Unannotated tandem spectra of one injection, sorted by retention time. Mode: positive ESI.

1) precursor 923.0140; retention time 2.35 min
{923.009, 100},{789.988, 69},{677.974, 46},{321.930, 40},{247.933, 36},{565.964, 22},{319.933, 21},{299.929, 18},{250.910, 17},{453.947, 16},{229.920, 14},{433.943, 14},{431.943, 14},{248.916, 12},{339.941, 12},{790.988, 11},{245.938, 10},{341.935, 10},{451.956, 10},{320.918, 9},{545.953, 9},{236.958, 9},{543.962, 8},{678.971, 7},{563.963, 7},{342.923, 6},{246.918, 6},{807.998, 6},{317.935, 5},{657.968, 5},{359.944, 5},{411.939, 5},{256.963, 5},{227.926, 5},{340.928, 5},{454.931, 5}

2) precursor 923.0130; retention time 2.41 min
{923.011, 100},{789.990, 70},{677.974, 52},{247.932, 48},{321.930, 44},{319.935, 36},{565.957, 23},{250.914, 20},{229.921, 19},{245.936, 17},{433.943, 16},{341.938, 16},{299.927, 14},{342.923, 14},{248.917, 14},{453.944, 14},{339.938, 13},{790.991, 13},{227.924, 11},{320.915, 9},{545.946, 9},{566.952, 9},{431.946, 8},{543.961, 8},{411.943, 8},{678.974, 8},{317.941, 8},{340.927, 8},{657.971, 8},{563.965, 7},{246.921, 7},{249.924, 7},{337.943, 7},{451.952, 7},{238.955, 6},{301.921, 6}

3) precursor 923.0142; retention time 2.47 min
{923.009, 100},{789.991, 65},{247.931, 35},{321.929, 33},{677.975, 32},{565.963, 24},{319.932, 23},{250.914, 22},{299.930, 20},{248.917, 19},{245.935, 15},{229.920, 13},{341.936, 11},{320.920, 11},{790.992, 10},{431.943, 10},{433.946, 10},{453.947, 10},{246.919, 10},{256.969, 8},{545.954, 7},{232.917, 7},{339.939, 7},{342.922, 7},{543.968, 7},{175.984, 6},{451.952, 6},{236.959, 6},{185.946, 6},{675.971, 6},{265.944, 5},{291.938, 5},{563.970, 5},{340.941, 5},{523.964, 5},{238.961, 4}

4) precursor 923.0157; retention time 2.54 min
{923.010, 100},{789.994, 62},{677.976, 52},{321.928, 44},{247.933, 38},{565.960, 25},{299.926, 23},{250.914, 22},{319.934, 20},{339.940, 18},{229.921, 15},{245.935, 12},{342.917, 12},{453.953, 12},{411.944, 11},{248.912, 11},{246.918, 11},{320.919, 10},{433.940, 10},{341.934, 9},{678.980, 9},{790.995, 9},{431.950, 9},{291.938, 8},{675.990, 8},{545.952, 8},{232.916, 8},{256.965, 7},{317.935, 7},{451.952, 7},{391.935, 7},{259.936, 7},{657.963, 7},{543.961, 7},{563.959, 7},{236.960, 6}

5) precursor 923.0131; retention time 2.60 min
{923.014, 100},{789.986, 64},{321.928, 61},{677.976, 49},{247.931, 37},{565.962, 31},{250.914, 31},{319.933, 25},{229.921, 23},{453.951, 18},{433.944, 15},{320.917, 15},{342.921, 15},{299.930, 15},{790.992, 14},{545.958, 14},{248.918, 13},{341.937, 12},{543.959, 12},{339.946, 11},{451.947, 10},{245.937, 10},{563.964, 9},{259.936, 9},{678.970, 9},{411.944, 9},{268.928, 8},{452.947, 8},{301.922, 8},{657.966, 8},{340.926, 7},{236.959, 7},{454.933, 7},{249.920, 7},{472.942, 7},{769.988, 6}

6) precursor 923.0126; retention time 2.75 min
{923.012, 100},{789.991, 46},{677.972, 43},{321.929, 42},{247.934, 26},{565.959, 24},{250.911, 18},{319.938, 16},{229.920, 15},{299.931, 14},{342.916, 13},{245.935, 13},{790.992, 12},{248.916, 12},{431.944, 11},{453.950, 11},{433.941, 10},{451.953, 10},{339.940, 9},{678.970, 9},{454.937, 9},{545.961, 8},{543.964, 7},{411.941, 6},{268.922, 6},{291.940, 5},{474.939, 5},{317.940, 5},{655.974, 5},{259.939, 5},{563.968, 5},{341.932, 5},{238.957, 5},{320.921, 5},{657.973, 5},{488.292, 5}

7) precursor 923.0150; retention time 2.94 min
{923.013, 100},{789.990, 79},{321.930, 45},{677.980, 38},{565.962, 33},{247.932, 31},{319.935, 27},{250.911, 20},{453.953, 18},{299.932, 17},{339.942, 17},{245.935, 14},{431.946, 13},{341.933, 12},{433.940, 11},{229.924, 11},{248.916, 11},{563.972, 11},{657.960, 10},{236.958, 10},{340.929, 9},{320.921, 9},{411.946, 9},{246.923, 8},{543.966, 8},{790.992, 8},{342.924, 8},{451.956, 8},{232.923, 8},{678.976, 8},{337.944, 7},{454.938, 7},{360.940, 7},{185.946, 6},{675.980, 6},{791.982, 6}

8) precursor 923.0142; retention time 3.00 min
{923.009, 100},{789.988, 64},{677.973, 41},{321.930, 40},{247.932, 31},{565.962, 25},{250.913, 23},{319.934, 19},{248.916, 17},{299.925, 15},{229.920, 14},{453.951, 14},{320.919, 13},{339.942, 12},{545.961, 12},{245.934, 12},{259.935, 11},{431.946, 11},{433.943, 10},{256.966, 10},{268.918, 9},{790.994, 9},{543.957, 9},{451.947, 8},{341.936, 8},{246.916, 8},{678.971, 8},{317.943, 7},{342.922, 6},{454.938, 6},{563.969, 6},{411.942, 6},{657.970, 6},{340.923, 5},{232.923, 5},{488.294, 5}

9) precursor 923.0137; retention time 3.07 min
{923.012, 100},{789.985, 66},{677.974, 58},{321.929, 41},{247.932, 33},{565.960, 30},{339.938, 24},{319.932, 23},{299.930, 17},{229.919, 17},{250.912, 17},{248.918, 16},{342.923, 16},{245.938, 15},{431.952, 13},{790.995, 12},{453.947, 12},{341.931, 11},{545.954, 11},{433.938, 10},{320.918, 9},{411.938, 8},{454.940, 8},{543.966, 7},{451.954, 7},{675.982, 7},{657.967, 7},{340.924, 7},{678.988, 7},{268.922, 6},{246.920, 6},{254.970, 6},{317.943, 5},{337.938, 5},{236.962, 5},{256.966, 4}

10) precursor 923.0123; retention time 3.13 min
{923.014, 100},{789.988, 73},{677.974, 58},{321.928, 46},{247.931, 42},{565.963, 35},{319.933, 25},{299.930, 23},{250.911, 21},{229.920, 19},{453.951, 18},{431.946, 16},{245.938, 15},{433.939, 15},{339.941, 13},{341.936, 13},{259.936, 12},{320.921, 11},{678.969, 11},{545.951, 11},{790.992, 10},{236.959, 10},{268.923, 10},{248.918, 10},{256.965, 9},{566.948, 9},{451.947, 9},{675.973, 9},{657.979, 8},{543.958, 8},{340.929, 8},{342.923, 8},{488.300, 7},{317.938, 7},{322.932, 7},{246.927, 7}

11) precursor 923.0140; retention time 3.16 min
{923.016, 100},{789.993, 81},{677.977, 56},{321.930, 47},{247.934, 36},{319.935, 29},{250.911, 20},{229.921, 19},{299.927, 18},{565.961, 17},{245.937, 16},{453.947, 14},{790.988, 14},{433.947, 13},{320.923, 12},{545.955, 12},{431.948, 11},{342.921, 11},{236.961, 10},{317.940, 10},{341.933, 9},{248.917, 9},{339.944, 9},{254.971, 9},{265.936, 9},{246.925, 9},{454.929, 8},{566.958, 8},{678.985, 8},{657.964, 7},{228.905, 7},{563.973, 7},{411.948, 7},{362.930, 6},{244.924, 6},{543.958, 6}

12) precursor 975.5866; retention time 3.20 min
{510.279, 100},{511.283, 39},{488.298, 15},{512.277, 7},{504.259, 5}

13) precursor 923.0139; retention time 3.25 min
{923.011, 100},{789.986, 65},{677.973, 54},{321.930, 38},{247.933, 32},{319.937, 24},{229.920, 22},{565.963, 20},{250.913, 18},{245.935, 15},{545.959, 14},{248.915, 13},{339.934, 11},{431.945, 11},{299.928, 11},{790.992, 11},{320.918, 10},{453.946, 10},{433.944, 9},{411.941, 9},{454.939, 9},{451.956, 9},{268.927, 8},{232.922, 8},{341.936, 8},{543.962, 8},{488.295, 8},{249.921, 8},{291.939, 8},{678.968, 8},{238.951, 7},{317.938, 7},{657.974, 7},{246.919, 6},{256.968, 6},{259.941, 5}

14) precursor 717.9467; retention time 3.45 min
{504.262, 100},{505.266, 38},{412.282, 27},{486.253, 27},{337.252, 16},{424.245, 11},{319.242, 11},{488.292, 11},{506.260, 9},{442.260, 8},{460.270, 8},{522.277, 8},{209.129, 7},{413.279, 6},{450.230, 6},{487.255, 6},{468.242, 6},{406.233, 6},{523.273, 5},{338.259, 5}

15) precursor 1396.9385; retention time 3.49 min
{412.284, 100},{430.295, 53},{337.255, 27},{466.317, 24},{448.307, 19},{413.287, 18},{431.297, 14},{319.242, 8},{449.313, 7},{338.256, 6},{467.322, 5},{432.300, 3}

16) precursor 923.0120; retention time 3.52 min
{923.009, 100},{789.987, 83},{321.929, 50},{677.974, 44},{247.932, 36},{565.958, 28},{453.947, 22},{319.936, 21},{250.915, 19},{299.928, 18},{339.940, 16},{229.921, 16},{245.939, 14},{342.922, 13},{545.956, 12},{248.919, 12},{246.923, 11},{790.988, 11},{433.943, 11},{341.941, 10},{266.928, 9},{320.920, 9},{543.960, 8},{228.905, 8},{431.949, 8},{259.937, 8},{451.958, 7},{678.977, 7},{454.935, 7},{340.930, 6},{227.925, 6},{265.940, 6},{411.949, 6},{236.956, 6},{301.924, 5},{471.954, 5}

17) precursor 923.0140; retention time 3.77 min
{923.013, 100},{789.988, 80},{677.977, 52},{321.928, 46},{247.932, 40},{565.957, 29},{319.930, 23},{229.920, 22},{453.947, 17},{433.945, 17},{248.915, 16},{341.935, 15},{790.985, 15},{250.912, 14},{299.928, 14},{339.936, 14},{245.937, 13},{431.946, 11},{236.953, 11},{340.925, 10},{563.966, 9},{543.960, 9},{657.960, 8},{256.966, 8},{545.957, 8},{451.949, 8},{227.927, 8},{232.918, 7},{259.937, 7},{675.975, 7},{297.946, 7},{320.925, 7},{238.955, 7},{454.933, 6},{342.921, 6},{246.919, 6}

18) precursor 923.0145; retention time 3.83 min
{923.015, 100},{789.991, 77},{321.927, 40},{677.979, 38},{247.933, 32},{319.932, 28},{565.958, 20},{229.922, 20},{250.912, 19},{248.918, 16},{431.950, 15},{299.928, 15},{339.941, 14},{453.947, 13},{563.960, 12},{451.947, 12},{320.918, 11},{790.987, 10},{411.939, 10},{545.953, 9},{245.939, 8},{342.919, 8},{678.969, 8},{259.933, 8},{543.958, 8},{657.965, 8},{454.935, 7},{256.965, 7},{246.918, 7},{291.934, 7},{566.947, 7},{433.946, 6},{265.940, 6},{254.975, 6},{228.911, 6},{341.939, 5}

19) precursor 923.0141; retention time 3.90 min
{923.013, 100},{789.991, 56},{677.979, 38},{321.932, 36},{565.966, 30},{250.914, 20},{247.933, 19},{229.923, 14},{245.937, 13},{319.935, 13},{342.921, 13},{341.936, 13},{433.944, 13},{543.965, 11},{453.949, 9},{451.947, 9},{299.930, 8},{545.954, 8},{678.964, 8},{248.917, 7},{259.935, 7},{249.928, 7},{790.991, 6},{431.944, 6},{317.935, 6},{322.928, 6},{339.944, 6},{411.945, 6},{563.972, 5},{236.958, 5},{268.924, 5},{454.937, 5},{566.944, 5},{769.988, 4}

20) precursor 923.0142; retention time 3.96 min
{923.011, 100},{789.987, 91},{677.975, 66},{321.929, 38},{247.932, 36},{565.960, 27},{229.922, 24},{250.912, 23},{299.928, 22},{319.931, 20},{790.990, 19},{320.916, 19},{339.939, 18},{453.949, 17},{248.916, 16},{433.948, 16},{341.935, 15},{227.924, 15},{245.937, 14},{545.957, 14},{431.945, 13},{317.942, 13},{259.940, 11},{454.929, 10},{451.960, 10},{342.919, 10},{543.957, 9},{678.977, 9},{566.957, 9},{657.975, 9},{675.962, 9},{185.947, 9},{523.949, 9},{268.926, 8},{249.930, 8},{256.964, 7}

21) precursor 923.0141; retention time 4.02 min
{923.010, 100},{789.988, 70},{677.976, 54},{321.931, 47},{565.963, 26},{299.928, 26},{248.917, 20},{319.933, 19},{247.933, 18},{250.911, 17},{339.940, 17},{678.974, 17},{245.939, 14},{229.923, 13},{453.948, 12},{433.943, 12},{543.960, 12},{341.935, 11},{256.965, 9},{320.924, 9},{790.986, 9},{227.920, 9},{431.942, 9},{545.958, 9},{246.919, 9},{451.950, 8},{454.933, 8},{411.930, 7},{249.925, 7},{563.958, 6},{268.919, 6},{277.925, 6},{452.933, 6},{342.922, 6},{675.985, 6},{432.933, 5}

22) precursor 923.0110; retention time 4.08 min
{923.012, 100},{789.992, 82},{321.929, 50},{677.977, 47},{247.933, 38},{565.966, 28},{319.932, 26},{299.925, 24},{339.942, 20},{453.945, 19},{229.922, 17},{431.949, 16},{250.914, 15},{341.940, 15},{248.914, 14},{566.952, 14},{245.937, 13},{342.922, 13},{678.969, 13},{433.946, 13},{259.932, 12},{320.917, 12},{256.967, 12},{790.994, 11},{317.939, 10},{451.953, 9},{563.975, 9},{657.975, 9},{545.960, 8},{238.959, 7},{340.924, 7},{454.940, 7},{246.920, 7},{523.946, 7},{232.926, 7},{266.924, 7}

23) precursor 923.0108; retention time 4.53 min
{923.015, 100},{789.987, 69},{677.975, 54},{321.929, 45},{247.932, 38},{565.958, 30},{319.932, 23},{250.911, 19},{299.928, 16},{339.940, 16},{543.961, 16},{453.951, 16},{433.939, 15},{320.915, 14},{245.938, 13},{229.924, 13},{790.987, 12},{341.934, 12},{678.974, 12},{291.937, 10},{259.941, 10},{249.922, 9},{431.942, 9},{545.952, 8},{246.924, 8},{185.949, 8},{297.933, 7},{254.966, 7},{391.934, 7},{236.957, 7}

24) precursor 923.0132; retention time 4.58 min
{923.012, 100},{677.982, 70},{789.991, 69},{321.930, 52},{565.963, 27},{247.932, 27},{319.935, 23},{229.920, 23},{250.912, 22},{453.949, 19},{431.941, 19},{339.942, 17},{433.943, 16},{299.928, 14},{245.932, 13},{790.993, 13},{248.915, 12},{454.925, 11},{249.927, 11},{451.949, 10},{341.936, 10},{545.961, 10},{342.923, 10},{320.924, 9},{678.975, 9},{423.190, 9},{657.976, 8},{340.919, 8},{484.249, 8},{246.919, 7},{317.942, 7},{268.927, 7},{299.255, 7}

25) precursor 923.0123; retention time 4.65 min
{923.013, 100},{789.988, 96},{677.974, 71},{321.930, 41},{247.932, 36},{565.962, 27},{319.938, 23},{229.919, 21},{250.910, 18},{678.974, 17},{299.927, 17},{790.994, 16},{339.940, 16},{248.912, 15},{236.960, 14},{245.941, 13},{433.945, 13},{342.924, 13},{453.952, 12},{454.931, 12},{545.953, 11},{341.940, 9},{566.961, 9},{431.946, 9},{451.950, 9},{320.922, 9},{657.975, 9},{472.944, 8},{259.931, 8},{249.919, 7},{256.963, 7}

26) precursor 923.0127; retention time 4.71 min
{923.013, 100},{789.991, 71},{677.978, 52},{321.929, 49},{247.933, 32},{229.919, 31},{319.937, 23},{565.959, 22},{250.912, 17},{433.943, 16},{453.951, 14},{431.950, 13},{299.932, 12},{320.925, 12},{411.947, 11},{248.917, 10},{790.997, 10},{256.968, 9},{245.933, 9},{291.941, 9},{339.944, 8},{360.930, 8},{391.942, 8},{657.969, 8},{566.974, 7},{268.925, 7},{322.936, 7},{317.931, 7},{545.957, 7},{678.977, 7},{341.944, 6}

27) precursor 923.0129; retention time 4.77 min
{923.012, 100},{789.986, 81},{321.931, 48},{677.978, 44},{247.933, 35},{565.958, 26},{229.920, 24},{250.912, 24},{319.938, 22},{299.929, 19},{342.927, 14},{454.927, 14},{248.918, 13},{245.937, 13},{453.946, 11},{523.956, 11},{341.933, 11},{236.959, 11},{232.924, 10},{246.922, 10},{678.980, 10},{317.933, 9},{339.939, 9},{185.948, 9},{249.920, 8},{362.929, 8},{433.943, 8},{545.957, 8},{566.967, 8},{259.940, 8},{265.944, 8},{256.967, 8},{790.986, 7},{431.953, 7},{543.970, 7},{320.925, 7}

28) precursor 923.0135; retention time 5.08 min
{923.007, 100},{789.987, 69},{321.929, 50},{247.932, 45},{677.976, 40},{565.960, 27},{319.937, 20},{433.940, 16},{339.939, 15},{246.919, 14},{229.922, 14},{250.915, 14},{453.944, 14},{341.935, 13},{299.926, 13},{248.917, 12},{678.979, 11},{790.985, 11},{245.937, 11},{545.958, 10},{431.940, 10},{359.943, 9},{320.913, 8},{249.908, 8},{236.957, 8},{543.956, 8},{655.985, 8},{451.957, 8},{317.938, 7},{342.919, 7},{563.976, 6},{523.965, 6}

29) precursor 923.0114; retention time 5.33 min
{923.011, 100},{789.990, 70},{677.972, 58},{321.926, 55},{565.962, 30},{247.933, 29},{319.935, 26},{250.911, 24},{248.915, 21},{245.936, 20},{229.922, 20},{299.930, 17},{433.935, 16},{341.935, 16},{453.951, 14},{657.967, 13},{339.936, 12},{411.947, 11},{790.984, 11},{320.919, 11},{238.952, 11},{545.956, 11},{359.940, 10},{543.957, 9},{256.966, 8},{451.960, 8},{236.963, 8},{246.920, 8},{431.946, 8}

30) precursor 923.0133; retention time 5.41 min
{923.008, 100},{789.987, 56},{677.978, 48},{321.930, 45},{247.930, 36},{565.961, 30},{229.920, 22},{339.939, 21},{319.939, 17},{433.946, 14},{451.955, 14},{299.928, 13},{790.991, 13},{545.955, 12},{245.939, 12},{250.913, 11},{453.952, 11},{246.916, 11},{543.960, 10},{431.943, 10},{383.940, 9},{566.947, 9},{454.931, 8},{268.924, 8},{317.940, 8},{342.916, 8},{341.931, 8},{227.922, 7},{248.917, 7},{675.969, 7},{678.989, 7}

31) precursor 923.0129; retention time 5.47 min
{923.012, 100},{789.987, 87},{677.976, 39},{247.933, 37},{319.934, 35},{321.927, 34},{565.963, 23},{250.911, 21},{453.949, 20},{299.928, 19},{248.919, 18},{342.924, 18},{341.931, 18},{320.922, 16},{790.989, 15},{451.956, 14},{227.921, 14},{411.935, 12},{236.962, 11},{433.940, 11},{245.936, 11},{249.929, 11},{657.968, 11},{431.947, 10},{543.949, 10},{229.922, 10},{339.943, 10},{268.923, 9},{566.958, 9},{291.937, 8},{545.961, 8},{413.938, 8},{340.926, 8},{454.935, 8}

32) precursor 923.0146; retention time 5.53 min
{923.013, 100},{789.983, 61},{321.930, 42},{677.979, 35},{247.932, 31},{565.960, 20},{250.913, 20},{319.934, 19},{229.921, 18},{545.949, 18},{790.995, 17},{339.936, 16},{342.915, 15},{453.945, 15},{433.941, 12},{245.941, 11},{451.947, 11},{431.944, 11},{227.925, 10},{236.958, 9},{291.935, 9},{248.916, 8},{359.941, 8},{299.925, 8},{320.926, 8},{341.944, 8},{259.940, 8},{543.961, 8},{232.921, 8},{454.935, 8},{655.973, 7}

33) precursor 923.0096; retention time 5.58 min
{923.012, 100},{789.994, 59},{677.974, 48},{321.932, 42},{247.933, 29},{565.969, 23},{319.933, 20},{250.913, 18},{790.990, 16},{248.922, 16},{453.945, 16},{299.928, 15},{342.918, 15},{339.939, 13},{229.918, 13},{245.937, 12},{320.916, 12},{543.961, 8},{545.961, 8},{340.925, 8},{566.953, 8},{678.977, 8},{236.962, 7},{317.945, 7},{266.927, 7},{341.939, 7}

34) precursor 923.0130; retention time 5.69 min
{923.011, 100},{789.991, 71},{321.929, 56},{677.977, 50},{319.937, 34},{247.933, 27},{565.962, 23},{250.908, 23},{229.920, 22},{433.941, 19},{451.946, 18},{339.944, 18},{678.969, 17},{248.920, 15},{245.935, 14},{431.947, 14},{299.925, 12},{341.933, 11},{563.964, 11},{790.993, 11},{453.945, 11},{342.925, 11},{238.958, 10},{246.918, 10},{320.916, 10},{545.962, 9},{411.940, 8},{268.916, 7},{340.930, 7},{566.950, 7},{259.934, 7}

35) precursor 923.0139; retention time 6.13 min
{923.011, 100},{789.993, 64},{677.978, 57},{247.931, 35},{321.929, 34},{565.956, 32},{319.933, 28},{250.913, 24},{299.926, 20},{229.921, 20},{431.954, 18},{454.939, 18},{342.912, 18},{248.913, 16},{245.935, 13},{433.947, 13},{451.947, 13},{317.943, 12},{320.921, 12},{268.921, 11},{411.944, 11},{543.962, 11},{563.960, 10}

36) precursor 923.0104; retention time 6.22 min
{923.010, 100},{789.985, 63},{321.928, 44},{677.973, 34},{565.960, 22},{247.933, 21},{319.931, 16},{250.910, 15},{545.961, 13},{299.930, 13},{339.940, 12},{245.936, 11},{790.993, 11},{246.916, 11},{566.958, 10},{256.964, 10},{248.916, 10},{320.921, 9},{678.965, 9},{229.921, 9},{454.930, 8},{431.950, 8},{238.952, 8},{453.947, 8},{657.955, 8}

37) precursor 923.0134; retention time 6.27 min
{923.013, 100},{789.987, 58},{677.976, 44},{321.932, 32},{247.930, 31},{565.963, 24},{342.915, 18},{678.976, 18},{250.913, 17},{319.935, 16},{229.925, 15},{320.915, 14},{245.935, 12},{433.943, 12},{453.950, 11},{431.948, 11},{248.916, 10},{299.924, 9},{341.932, 8},{790.996, 7}

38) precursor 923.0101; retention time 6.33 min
{923.010, 100},{789.990, 55},{321.931, 54},{677.978, 42},{247.934, 40},{319.933, 28},{299.930, 24},{433.944, 22},{339.941, 21},{545.964, 19},{565.964, 18},{250.912, 18},{453.943, 17},{341.934, 15},{245.935, 15},{256.962, 14},{229.915, 13},{431.951, 13},{268.924, 11},{320.919, 11},{254.969, 11},{317.940, 11},{790.991, 10},{238.952, 10},{246.920, 9},{249.926, 9}

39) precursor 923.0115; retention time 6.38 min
{923.013, 100},{789.994, 61},{321.929, 42},{677.981, 39},{299.928, 27},{319.935, 25},{247.938, 22},{229.918, 21},{250.911, 21},{453.952, 19},{254.970, 16},{236.961, 15},{341.935, 13},{245.938, 13},{565.968, 13},{431.939, 13},{451.954, 12},{791.001, 12},{266.927, 12},{342.915, 12},{339.936, 12},{256.967, 11},{391.942, 11},{433.946, 11},{411.941, 10}

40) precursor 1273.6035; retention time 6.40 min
{581.242, 100},{637.304, 74},{337.024, 38},{393.088, 33},{582.245, 33},{525.180, 27},{638.308, 24},{526.184, 10},{469.110, 9},{583.250, 6},{659.292, 5},{394.090, 5},{338.028, 4}

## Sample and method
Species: Pseudoalteromonas
MS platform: micrOTOF-Q II
Study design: A collection of about 250 Pseudoalteromonas strains from two sources, the Technical University of Denmark and INDICASAT in Panama, was profiled by mass spectrometry. The runs are individual strain extracts with no designed treatment comparison.
This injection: collection: INDICASAT Panama
Title: Large Pseudoalteromonas v1
MassIVE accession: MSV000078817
